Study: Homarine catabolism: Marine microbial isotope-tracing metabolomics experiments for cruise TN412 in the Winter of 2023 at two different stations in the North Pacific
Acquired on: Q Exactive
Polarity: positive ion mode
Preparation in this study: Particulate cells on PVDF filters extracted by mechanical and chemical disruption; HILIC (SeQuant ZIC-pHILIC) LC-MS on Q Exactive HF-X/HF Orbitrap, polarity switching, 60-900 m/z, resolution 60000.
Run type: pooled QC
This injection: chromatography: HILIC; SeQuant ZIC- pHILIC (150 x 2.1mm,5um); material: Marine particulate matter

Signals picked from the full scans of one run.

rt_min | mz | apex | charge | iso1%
2.95 | 144.982 | 2.3e5 | - | -
2.95 | 122.006 | 3.3e4 | - | -
2.95 | 354.099 | 3.2e4 | - | -
2.95 | 93.045 | 3.0e4 | - | -
2.96 | 853.793 | 3.0e4 | - | -
2.96 | 698.794 | 3.0e4 | - | -
2.98 | 96.081 | 1.0e5 | - | -
2.99 | 69.045 | 1.0e5 | - | -
2.99 | 226.905 | 3.6e4 | - | -
2.99 | 758.821 | 3.4e4 | - | -
3.02 | 112.051 | 7.1e4 | - | -
3.02 | 112.175 | 6.4e4 | - | -
3.02 | 279.159 | 4.1e4 | - | -
3.02 | 112.025 | 3.6e4 | - | -
3.04 | 181.107 | 7.1e4 | - | -
3.04 | 228.232 | 5.0e4 | - | -
3.04 | 158.154 | 4.4e4 | - | -
3.04 | 226.180 | 3.5e4 | - | -
3.05 | 77.039 | 4.1e4 | - | -
3.05 | 674.839 | 3.3e4 | - | -
3.05 | 159.030 | 3.3e4 | - | -
3.05 | 239.148 | 3.0e4 | - | -
3.07 | 127.050 | 3.4e4 | - | -
3.10 | 402.016 | 3.5e4 | - | -
3.10 | 152.047 | 3.3e4 | - | -
3.11 | 112.076 | 9.1e4 | - | -
3.11 | 137.082 | 5.1e4 | - | -
3.11 | 167.093 | 4.2e4 | - | -
3.11 | 114.066 | 3.9e4 | - | -
3.13 | 108.056 | 3.0e4 | - | -
3.14 | 188.128 | 3.8e4 | - | -
3.14 | 216.095 | 3.2e4 | - | -
3.16 | 203.089 | 4.5e4 | - | -
3.16 | 769.811 | 4.4e4 | - | -
3.18 | 257.099 | 5.5e4 | - | -
3.18 | 235.118 | 4.0e4 | - | -
3.19 | 217.107 | 1.1e5 | - | -
3.19 | 173.081 | 7.3e4 | - | -
3.21 | 112.076 | 9.4e4 | - | -
3.22 | 119.069 | 1.1e5 | - | -
